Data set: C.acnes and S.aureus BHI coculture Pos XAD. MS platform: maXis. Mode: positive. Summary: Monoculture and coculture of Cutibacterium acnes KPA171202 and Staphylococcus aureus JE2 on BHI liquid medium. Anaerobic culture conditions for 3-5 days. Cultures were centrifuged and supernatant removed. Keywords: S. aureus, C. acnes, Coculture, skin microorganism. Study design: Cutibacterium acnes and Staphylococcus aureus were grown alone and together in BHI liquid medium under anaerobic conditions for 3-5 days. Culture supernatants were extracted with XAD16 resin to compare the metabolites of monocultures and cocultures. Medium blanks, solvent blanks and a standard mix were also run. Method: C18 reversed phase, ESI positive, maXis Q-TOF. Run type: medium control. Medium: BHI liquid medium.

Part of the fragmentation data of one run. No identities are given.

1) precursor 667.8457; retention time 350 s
Product m/z,abundance
341.182,1.00
244.128,0.59
342.182,0.17
245.130,0.12
599.316,0.09
296.161,0.09
419.228,0.08
391.232,0.08
278.149,0.07
526.268,0.07
229.154,0.07
617.329,0.07
147.076,0.06
120.079,0.06
622.030,0.05
324.155,0.05
395.226,0.05
209.090,0.05
181.094,0.04

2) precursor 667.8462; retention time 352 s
Product m/z,abundance
341.181,1.00
244.128,0.48
342.183,0.15
665.322,0.13
599.320,0.10
278.148,0.09
245.128,0.08
296.159,0.08
120.078,0.08
229.153,0.08
147.075,0.08
666.328,0.07
526.271,0.07
617.333,0.07
209.091,0.06
419.227,0.06
391.235,0.06
622.028,0.05

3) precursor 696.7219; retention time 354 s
Product m/z,abundance
245.112,1.00
583.323,0.26
455.263,0.20
584.333,0.15
229.153,0.13
342.179,0.12
201.122,0.12
244.131,0.09
229.117,0.08
638.358,0.08
246.118,0.08
230.115,0.08
217.117,0.07
267.135,0.06
472.298,0.06
537.304,0.06
186.123,0.05
343.188,0.05
380.217,0.05
209.092,0.05
486.273,0.04
215.137,0.04

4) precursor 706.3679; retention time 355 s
Product m/z,abundance
230.113,1.00
411.223,0.38
383.227,0.24
365.217,0.22
337.222,0.20
594.324,0.18
609.340,0.17
231.115,0.14
574.287,0.10
312.152,0.10
412.225,0.08
399.203,0.07
610.340,0.07
213.088,0.06
384.229,0.06
366.221,0.06
252.133,0.05
581.345,0.05
338.225,0.05
575.289,0.04
183.149,0.04
595.329,0.04

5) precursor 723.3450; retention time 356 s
Product m/z,abundance
229.154,1.00
440.250,0.36
212.102,0.30
534.217,0.22
360.139,0.18
289.102,0.18
439.289,0.16
441.251,0.10
230.156,0.10
280.199,0.08
647.306,0.07
673.281,0.06
343.194,0.05
244.128,0.05
146.079,0.05
535.221,0.05
379.197,0.05
261.107,0.05
230.116,0.04

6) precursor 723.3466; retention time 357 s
Product m/z,abundance
229.154,1.00
440.248,0.31
212.103,0.28
534.215,0.22
360.140,0.20
289.102,0.20
439.290,0.14
230.156,0.09
441.254,0.08
647.307,0.08
343.197,0.08
146.079,0.06
379.193,0.06
309.150,0.06
605.254,0.06
244.128,0.05
213.105,0.05
211.143,0.05
183.150,0.05
720.363,0.05
516.213,0.05
314.144,0.04

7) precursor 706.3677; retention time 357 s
Product m/z,abundance
230.113,1.00
411.227,0.30
383.227,0.28
365.217,0.21
337.220,0.19
229.154,0.17
609.338,0.16
594.326,0.15
574.292,0.11
412.223,0.11
231.117,0.09
213.086,0.09
215.138,0.09
366.218,0.08
312.154,0.07
183.149,0.06
384.235,0.06
252.132,0.06
581.342,0.06
245.119,0.06
244.127,0.06
294.141,0.05

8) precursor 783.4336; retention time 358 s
Product m/z,abundance
344.180,1.00
227.102,0.39
583.323,0.34
345.183,0.20
584.330,0.13
229.154,0.12
638.350,0.10
342.181,0.10
455.260,0.10
468.208,0.09
245.114,0.09
270.141,0.09
296.193,0.09
390.188,0.08
242.151,0.08
588.306,0.08
230.115,0.07
472.286,0.07
200.136,0.07
247.131,0.07
215.138,0.06
326.171,0.06

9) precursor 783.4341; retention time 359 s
Product m/z,abundance
344.181,1.00
583.322,0.22
227.101,0.21
588.303,0.17
229.153,0.17
345.184,0.13
245.115,0.12
199.106,0.11
242.150,0.11
638.356,0.09
296.159,0.09
455.266,0.09
230.115,0.08
244.127,0.07
326.168,0.07
229.120,0.07
342.178,0.07
197.124,0.06
584.318,0.06
390.186,0.06
768.392,0.06
247.127,0.06

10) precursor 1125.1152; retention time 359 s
Product m/z,abundance
245.112,1.00
827.431,0.55
583.322,0.37
828.433,0.26
594.324,0.15
373.171,0.12
246.117,0.10
584.328,0.09
926.501,0.08
829.440,0.08
390.187,0.06
356.146,0.05
455.268,0.05
609.339,0.05
1032.607,0.05
344.188,0.04
355.160,0.04

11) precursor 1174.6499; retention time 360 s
Product m/z,abundance
344.180,1.00
583.328,0.31
926.498,0.29
927.499,0.29
245.114,0.21
345.182,0.19
472.236,0.14
584.320,0.12
769.355,0.11
928.497,0.10
827.433,0.07
215.135,0.07
342.182,0.07
632.309,0.06
440.244,0.06
585.319,0.06
228.105,0.06
1032.605,0.05
244.131,0.05
1025.586,0.05
376.188,0.05
473.249,0.05

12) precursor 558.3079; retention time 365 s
Product m/z,abundance
236.137,1.00
215.138,0.48
219.113,0.32
237.135,0.31
230.113,0.21
264.133,0.20
151.050,0.19
229.153,0.18
183.149,0.16
308.194,0.16
360.186,0.11
216.140,0.11
177.111,0.10
299.253,0.09
364.219,0.07
244.128,0.07
213.083,0.07
357.204,0.06
187.107,0.06
220.112,0.06
409.206,0.06
254.145,0.06

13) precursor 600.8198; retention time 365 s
Product m/z,abundance
383.228,1.00
229.153,0.86
411.223,0.30
286.175,0.30
384.230,0.26
245.128,0.22
312.155,0.17
217.132,0.16
155.079,0.16
211.144,0.13
275.114,0.13
247.118,0.12
294.144,0.12
183.149,0.12
399.198,0.12
230.155,0.12
136.075,0.12
412.222,0.10
266.146,0.10
360.192,0.09
284.157,0.08
185.164,0.07

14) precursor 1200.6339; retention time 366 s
Product m/z,abundance
383.227,1.00
627.349,0.57
628.349,0.22
384.230,0.19
411.222,0.19
574.287,0.19
229.154,0.13
790.413,0.11
399.199,0.09
575.289,0.06
791.414,0.05
412.231,0.04
408.189,0.04
629.347,0.04

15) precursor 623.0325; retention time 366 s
Product m/z,abundance
540.005,1.00
623.031,0.97
477.987,0.35
558.016,0.34
475.994,0.20
393.967,0.18
541.009,0.15
331.951,0.13
415.972,0.13
455.987,0.13
413.975,0.11
351.957,0.08
457.980,0.07
287.949,0.07
289.942,0.05
559.011,0.04
371.971,0.04
244.127,0.04
291.935,0.04
478.984,0.04
125.991,0.04

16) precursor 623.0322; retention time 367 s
Product m/z,abundance
540.005,1.00
623.034,0.96
477.988,0.36
558.017,0.31
475.995,0.25
393.969,0.19
415.974,0.14
455.989,0.13
331.953,0.13
351.961,0.11
541.010,0.11
413.980,0.09
289.941,0.08
559.016,0.05
457.983,0.05
373.966,0.05
353.953,0.04
290.930,0.04

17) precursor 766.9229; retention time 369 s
Product m/z,abundance
344.181,1.00
508.275,0.91
583.322,0.76
409.207,0.76
607.344,0.37
509.278,0.30
381.212,0.30
227.101,0.29
480.281,0.24
584.325,0.23
455.265,0.20
169.134,0.19
345.184,0.18
410.208,0.18
310.139,0.16
608.346,0.15
342.181,0.13
296.198,0.11
682.390,0.10
199.107,0.10
229.153,0.08
472.293,0.08

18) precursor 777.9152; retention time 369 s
Product m/z,abundance
508.277,1.00
409.208,0.69
344.180,0.55
509.281,0.40
607.345,0.40
229.154,0.35
480.278,0.29
381.218,0.27
410.210,0.23
583.322,0.21
227.104,0.19
310.136,0.19
629.328,0.15
230.112,0.15
244.126,0.14
169.134,0.12
268.203,0.12
245.115,0.11
345.183,0.11
215.136,0.10
199.106,0.10
292.134,0.10

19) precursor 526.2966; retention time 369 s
Product m/z,abundance
245.111,1.00
342.185,0.36
197.164,0.31
410.167,0.31
523.255,0.28
455.263,0.22
225.156,0.17
524.260,0.16
217.132,0.16
120.080,0.15
472.285,0.12
411.170,0.11
155.079,0.10
130.048,0.10
195.110,0.08
427.266,0.08
209.090,0.08
229.149,0.08
246.132,0.08
306.144,0.07
188.065,0.07
356.140,0.06

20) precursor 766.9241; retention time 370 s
Product m/z,abundance
344.181,1.00
409.208,0.96
508.275,0.96
583.323,0.52
509.278,0.35
381.213,0.31
227.103,0.25
607.343,0.25
584.325,0.24
480.280,0.22
169.131,0.22
455.263,0.16
310.141,0.16
410.210,0.15
229.153,0.13
345.185,0.12
197.128,0.11
608.346,0.10
342.181,0.10
296.196,0.09
213.121,0.09
292.127,0.09

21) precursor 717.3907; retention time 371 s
Product m/z,abundance
245.113,1.00
409.208,0.43
508.276,0.41
583.325,0.38
381.214,0.18
509.280,0.15
169.134,0.13
584.323,0.12
246.115,0.11
607.346,0.10
455.263,0.10
310.141,0.10
480.282,0.09
410.212,0.08
342.179,0.07
555.327,0.05
682.387,0.05
244.130,0.05
296.195,0.05
456.269,0.05
229.153,0.05
355.160,0.04

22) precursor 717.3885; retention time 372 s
Product m/z,abundance
245.112,1.00
409.207,0.44
508.276,0.43
583.323,0.37
381.212,0.17
509.279,0.16
455.265,0.15
607.344,0.14
169.132,0.12
480.280,0.11
584.324,0.11
310.138,0.11
246.115,0.10
410.213,0.10
342.181,0.09
292.127,0.05
229.154,0.05
268.200,0.05
682.397,0.05
608.348,0.05
456.266,0.04
481.280,0.04

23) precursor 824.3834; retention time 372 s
Product m/z,abundance
229.154,1.00
440.249,0.48
491.176,0.41
562.214,0.23
212.102,0.18
534.216,0.18
647.301,0.15
274.092,0.14
492.178,0.13
473.167,0.13
230.159,0.11
376.151,0.10
563.215,0.09
441.255,0.08
487.179,0.07
288.117,0.07
284.124,0.07
292.101,0.06
217.081,0.06
213.090,0.06
535.222,0.06
343.195,0.05

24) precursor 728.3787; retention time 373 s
Product m/z,abundance
245.113,1.00
508.278,0.58
409.205,0.57
229.154,0.47
381.211,0.30
509.278,0.18
169.135,0.17
246.114,0.17
480.283,0.16
230.112,0.15
310.139,0.14
244.128,0.13
410.215,0.13
583.322,0.10
197.128,0.10
608.347,0.10
373.173,0.09
440.248,0.09
263.135,0.08
647.306,0.08
212.097,0.08
629.318,0.08

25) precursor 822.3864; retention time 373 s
Product m/z,abundance
229.154,1.00
491.175,0.46
440.250,0.44
562.216,0.32
534.217,0.23
473.167,0.18
212.104,0.13
274.093,0.12
647.301,0.11
492.178,0.10
563.217,0.09
383.229,0.09
230.156,0.08
343.199,0.08
376.150,0.08
213.088,0.08
288.119,0.08
441.254,0.07
358.141,0.07
275.100,0.06
344.181,0.06
217.083,0.05

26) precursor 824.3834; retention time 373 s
Product m/z,abundance
229.154,1.00
440.249,0.57
491.175,0.55
562.214,0.40
534.216,0.27
473.166,0.20
647.306,0.18
492.179,0.18
212.102,0.17
230.157,0.15
441.248,0.15
288.118,0.13
274.091,0.12
563.219,0.10
376.147,0.10
358.140,0.08
217.081,0.08
275.098,0.08
535.220,0.08
516.210,0.07
553.331,0.06
167.081,0.06

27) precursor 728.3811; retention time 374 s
Product m/z,abundance
229.153,1.00
245.112,0.79
409.210,0.53
508.276,0.44
440.251,0.40
244.127,0.26
583.312,0.24
310.137,0.20
212.101,0.20
169.132,0.18
381.212,0.16
607.340,0.16
357.157,0.14
170.131,0.14
441.242,0.14
246.119,0.13
215.135,0.13
344.187,0.13
480.282,0.13
534.214,0.12
227.100,0.12
230.116,0.12

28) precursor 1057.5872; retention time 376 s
Product m/z,abundance
245.111,1.00
827.429,0.26
583.318,0.26
828.432,0.15
584.332,0.12
246.113,0.12
344.177,0.11
1032.629,0.09
455.264,0.08
229.152,0.08
213.125,0.08
204.090,0.07
486.261,0.07
638.346,0.07
1055.430,0.07
326.210,0.06
302.170,0.06
360.198,0.06
1054.538,0.06
440.241,0.06
230.113,0.05
926.503,0.05

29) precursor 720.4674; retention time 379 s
Product m/z,abundance
244.128,1.00
281.219,0.58
253.225,0.48
229.154,0.29
378.276,0.23
477.343,0.15
379.278,0.13
245.130,0.12
197.125,0.11
169.132,0.11
183.148,0.10
254.227,0.08
440.252,0.08
215.139,0.07
344.185,0.07
282.225,0.07
120.082,0.07
441.248,0.06
241.081,0.06
212.100,0.06
583.323,0.06
331.159,0.06

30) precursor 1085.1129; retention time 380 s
Product m/z,abundance
344.180,1.00
926.501,0.34
583.326,0.25
345.184,0.20
927.509,0.19
1032.608,0.18
848.451,0.17
472.241,0.16
227.105,0.12
638.348,0.12
1033.621,0.08
376.188,0.08
245.110,0.08
584.335,0.07
229.155,0.07
849.453,0.07
537.301,0.07
409.242,0.06
585.321,0.06
639.350,0.06
834.467,0.06
601.255,0.06

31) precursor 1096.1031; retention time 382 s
Product m/z,abundance
344.177,1.00
583.324,0.26
1032.624,0.25
926.492,0.22
245.116,0.20
440.249,0.20
409.246,0.16
948.513,0.15
619.345,0.14
472.239,0.13
342.179,0.13
948.473,0.12
584.319,0.12
506.223,0.12
848.467,0.12
355.163,0.12
747.412,0.11
848.431,0.11
494.221,0.10
244.129,0.10
274.096,0.10
588.292,0.09

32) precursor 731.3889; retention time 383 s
Product m/z,abundance
245.113,1.00
229.154,0.79
583.331,0.45
437.198,0.34
440.253,0.32
169.134,0.22
536.277,0.20
338.134,0.18
263.136,0.18
342.183,0.17
212.102,0.16
344.177,0.16
406.198,0.15
227.103,0.15
409.209,0.15
244.134,0.14
309.151,0.14
584.330,0.14
230.116,0.12
230.160,0.12
353.230,0.12
343.208,0.11

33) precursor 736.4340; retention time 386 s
Product m/z,abundance
406.195,1.00
407.196,0.21
307.125,0.14
244.127,0.05

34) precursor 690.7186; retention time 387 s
Product m/z,abundance
245.113,1.00
229.154,0.49
583.328,0.23
215.139,0.21
455.265,0.17
116.070,0.15
440.249,0.13
183.112,0.13
246.117,0.12
638.347,0.12
406.197,0.10
534.220,0.10
211.145,0.10
342.180,0.10
212.101,0.10
230.115,0.10
486.271,0.09
308.193,0.09
230.154,0.09
537.312,0.08
409.240,0.08
167.086,0.08

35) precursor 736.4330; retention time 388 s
Product m/z,abundance
406.193,1.00
407.197,0.20
244.126,0.13
229.151,0.13
307.125,0.13
212.104,0.06
245.109,0.05
230.111,0.04
183.149,0.04
215.139,0.04

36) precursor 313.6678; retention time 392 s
Product m/z,abundance
273.133,1.00
206.054,0.17
301.126,0.17
274.135,0.13
178.058,0.10
116.071,0.09
183.150,0.06
205.069,0.06
217.074,0.05
275.134,0.05
156.100,0.05

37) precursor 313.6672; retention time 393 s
Product m/z,abundance
273.134,1.00
206.056,0.43
301.131,0.19
116.069,0.16
274.137,0.11
178.061,0.05
207.058,0.05

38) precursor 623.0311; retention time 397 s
Product m/z,abundance
623.031,1.00
540.006,0.85
477.990,0.33
558.019,0.25
393.971,0.20
475.995,0.17
273.133,0.17
455.987,0.16
415.970,0.14
541.011,0.13
301.129,0.12
331.952,0.10
413.978,0.10
183.147,0.10
211.145,0.09
351.962,0.07
229.155,0.05
289.942,0.05
457.981,0.05
291.941,0.05
333.954,0.05
290.927,0.05

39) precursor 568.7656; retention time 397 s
Product m/z,abundance
186.123,1.00
284.120,0.62
397.204,0.36
214.119,0.30
201.122,0.27
330.162,0.19
229.117,0.19
256.126,0.18
187.129,0.17
369.210,0.17
312.152,0.15
169.094,0.14
102.054,0.13
266.145,0.13
155.082,0.13
398.211,0.13
285.128,0.11
173.123,0.11
302.165,0.10
496.275,0.10
141.101,0.10
229.151,0.09

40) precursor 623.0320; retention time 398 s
Product m/z,abundance
540.006,1.00
623.031,0.97
477.989,0.41
558.017,0.28
475.994,0.23
455.987,0.21
393.970,0.19
415.972,0.18
541.005,0.15
413.978,0.15
273.134,0.13
331.952,0.11
351.957,0.11
289.943,0.09
183.149,0.07
478.992,0.07
457.983,0.07
211.144,0.07
301.130,0.06
353.955,0.05
395.963,0.05
291.936,0.05

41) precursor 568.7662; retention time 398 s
Product m/z,abundance
186.123,1.00
284.123,0.58
312.155,0.29
201.122,0.26
214.120,0.24
155.080,0.21
397.203,0.21
169.097,0.13
496.270,0.13
187.119,0.12
266.149,0.12
285.115,0.12
330.166,0.11
155.119,0.11
230.114,0.11
286.136,0.11
497.284,0.09
141.105,0.09
300.151,0.09
369.213,0.09
173.100,0.08
199.074,0.08

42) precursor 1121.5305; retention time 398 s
Product m/z,abundance
1121.534,1.00
245.114,0.12
1104.512,0.11
229.156,0.09
583.320,0.09
595.317,0.07
365.216,0.07
594.343,0.07
230.121,0.06
244.129,0.05
616.308,0.05
926.511,0.05
376.187,0.04
337.220,0.04
584.339,0.04
1105.490,0.04
1106.514,0.04
327.208,0.03
344.175,0.03
472.288,0.03
215.133,0.03
428.209,0.03

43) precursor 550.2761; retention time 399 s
Product m/z,abundance
230.114,1.00
155.082,0.43
337.223,0.41
183.148,0.39
359.160,0.28
365.218,0.28
213.085,0.27
252.134,0.19
240.174,0.19
136.077,0.17
229.155,0.13
133.086,0.13
399.204,0.13
234.111,0.12
184.154,0.10
338.228,0.10
231.114,0.09
101.069,0.08
218.134,0.08
177.114,0.08
173.097,0.08
217.129,0.07

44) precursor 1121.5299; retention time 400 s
Product m/z,abundance
1121.537,1.00
583.319,0.15
245.107,0.14
236.140,0.13
926.530,0.12
781.448,0.11
230.110,0.11
344.171,0.10
376.195,0.10
326.206,0.10
229.150,0.09
253.138,0.09
545.319,0.09
215.141,0.08
152.061,0.08
292.099,0.07
404.203,0.07
827.467,0.07
528.177,0.07
454.241,0.07
272.154,0.07
369.248,0.07

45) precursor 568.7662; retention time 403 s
Product m/z,abundance
186.123,1.00
284.122,0.48
201.122,0.27
397.207,0.24
312.154,0.23
214.117,0.20
369.210,0.16
169.097,0.15
141.102,0.10
398.206,0.09
155.082,0.09
285.126,0.09
496.276,0.09
266.149,0.08
330.161,0.08
127.088,0.07
215.121,0.07
187.127,0.07
300.153,0.06
229.115,0.06
429.235,0.06
313.157,0.05

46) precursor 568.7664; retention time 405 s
Product m/z,abundance
186.123,1.00
284.123,0.78
397.206,0.43
201.124,0.39
312.153,0.34
214.118,0.23
369.211,0.23
141.101,0.20
155.081,0.17
330.163,0.17
169.099,0.16
266.149,0.16
187.122,0.15
496.278,0.15
398.209,0.13
429.232,0.11
127.085,0.10
181.062,0.08
468.286,0.08
285.124,0.08
300.152,0.07
229.117,0.07

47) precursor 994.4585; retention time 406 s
Product m/z,abundance
376.184,1.00
261.121,0.82
619.274,0.53
506.189,0.37
233.130,0.31
359.120,0.29
620.273,0.27
229.155,0.25
262.124,0.23
591.270,0.23
574.244,0.18
879.403,0.17
994.448,0.16
244.086,0.15
377.189,0.15
427.175,0.14
478.202,0.14
508.186,0.13
274.097,0.13
245.109,0.12
621.285,0.12
601.265,0.11

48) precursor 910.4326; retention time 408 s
Product m/z,abundance
910.433,1.00
229.152,0.12
211.144,0.10
797.351,0.10
244.129,0.09
405.204,0.07
230.109,0.06
360.210,0.05
583.312,0.05
798.356,0.05
650.355,0.04
649.329,0.04
326.210,0.03
341.180,0.03
147.077,0.03
377.219,0.03
343.182,0.03
245.109,0.03
385.236,0.03
742.307,0.03
279.112,0.03
384.219,0.03

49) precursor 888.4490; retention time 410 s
Product m/z,abundance
383.228,1.00
229.154,0.81
359.160,0.45
286.175,0.27
384.228,0.22
344.182,0.10
155.079,0.10
270.145,0.09
337.226,0.09
217.115,0.09
230.155,0.08
506.235,0.08
252.136,0.08
287.175,0.07
127.087,0.07
360.164,0.06
274.086,0.06
292.103,0.05
230.118,0.05
116.070,0.05
365.210,0.05
167.036,0.04

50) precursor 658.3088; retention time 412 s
Product m/z,abundance
245.114,1.00
267.135,0.38
246.118,0.10
303.181,0.08
217.133,0.08
244.125,0.06
268.135,0.06
229.154,0.05
101.058,0.05
136.076,0.05
183.148,0.05
133.084,0.04

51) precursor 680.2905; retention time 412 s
Product m/z,abundance
680.293,1.00
551.247,0.33
622.028,0.23
229.153,0.22
353.228,0.18
511.217,0.14
177.111,0.11
171.079,0.11
244.127,0.10
230.110,0.10
215.139,0.10
223.129,0.09
147.102,0.08
263.137,0.08
213.101,0.08
284.121,0.08
245.122,0.07
299.246,0.07
206.114,0.07
147.074,0.07
283.169,0.07
350.149,0.07

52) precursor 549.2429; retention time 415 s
Product m/z,abundance
229.154,1.00
244.096,0.37
241.081,0.34
374.164,0.23
230.161,0.21
355.123,0.16
369.139,0.16
222.122,0.14
484.169,0.14
142.052,0.10
221.128,0.10
133.087,0.10
342.171,0.09
259.098,0.09
501.187,0.09
205.104,0.09
368.188,0.09
148.076,0.08
403.130,0.08
245.122,0.08
239.174,0.08
242.077,0.08

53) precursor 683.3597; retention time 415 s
Product m/z,abundance
230.112,1.00
355.184,0.11
213.084,0.11
231.114,0.08
622.027,0.06
229.157,0.06
327.190,0.06
133.060,0.05

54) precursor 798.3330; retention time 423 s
Product m/z,abundance
798.328,1.00
459.182,0.51
229.155,0.17
460.182,0.12
574.215,0.07
244.123,0.07
203.100,0.06
411.192,0.05
215.140,0.05
575.218,0.05
529.203,0.04
212.102,0.04
388.145,0.04
441.181,0.04
711.295,0.04
197.129,0.03
557.196,0.03
362.132,0.03
528.213,0.03
527.209,0.03
243.143,0.03
568.230,0.03

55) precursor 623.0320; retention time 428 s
Product m/z,abundance
623.032,1.00
540.005,0.97
477.989,0.39
558.018,0.31
393.969,0.21
475.992,0.21
455.988,0.18
413.977,0.17
415.974,0.16
331.951,0.11
541.001,0.11
351.957,0.10
457.981,0.07
289.947,0.07
353.956,0.06
395.963,0.05
478.981,0.05
329.956,0.05
204.974,0.04
416.960,0.04
559.024,0.04
269.932,0.04

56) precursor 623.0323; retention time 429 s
Product m/z,abundance
540.005,1.00
623.031,0.92
477.990,0.35
558.018,0.33
475.995,0.23
393.971,0.16
455.986,0.16
413.977,0.16
541.008,0.12
415.971,0.11
331.950,0.09
351.959,0.08
395.965,0.06
457.986,0.05
353.954,0.05
290.928,0.05
289.939,0.05
287.948,0.05
247.931,0.05
411.975,0.04
245.936,0.04
291.935,0.04

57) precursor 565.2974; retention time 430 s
Product m/z,abundance
230.112,1.00
193.095,0.76
226.118,0.40
221.089,0.37
468.248,0.22
339.203,0.17
231.117,0.13
446.201,0.11
335.172,0.09
213.085,0.09
194.098,0.08
559.279,0.08
318.145,0.07
198.121,0.07
243.130,0.06
227.121,0.05
469.248,0.05
229.155,0.05
222.095,0.05
340.197,0.05
242.143,0.05
115.084,0.04

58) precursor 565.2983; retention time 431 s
Product m/z,abundance
230.112,1.00
193.097,0.72
226.118,0.40
221.092,0.39
468.246,0.26
446.205,0.13
213.086,0.13
339.201,0.09
231.115,0.09
469.247,0.07
194.100,0.07
198.125,0.06
243.135,0.06
227.124,0.05
318.147,0.05
335.168,0.05
559.287,0.05
447.199,0.04

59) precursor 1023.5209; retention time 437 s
Product m/z,abundance
1023.520,1.00
245.113,0.11
910.428,0.10
583.330,0.07
215.141,0.05
440.246,0.05
344.187,0.05
230.107,0.04
229.146,0.04
211.148,0.04
852.472,0.04
827.420,0.04
590.294,0.03
648.237,0.03
244.132,0.03
911.449,0.03
246.126,0.03
504.245,0.03
360.218,0.03
284.135,0.03
314.135,0.03
442.195,0.03

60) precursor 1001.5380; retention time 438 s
Product m/z,abundance
383.228,1.00
229.155,0.38
384.236,0.21
472.237,0.20
217.131,0.17
245.122,0.16
399.203,0.13
286.177,0.12
136.074,0.10
627.343,0.10
230.148,0.09
244.127,0.06
155.079,0.05
344.188,0.05
445.240,0.04
465.238,0.04
315.083,0.04
628.349,0.04
226.116,0.04
717.346,0.04
240.164,0.04
247.131,0.04
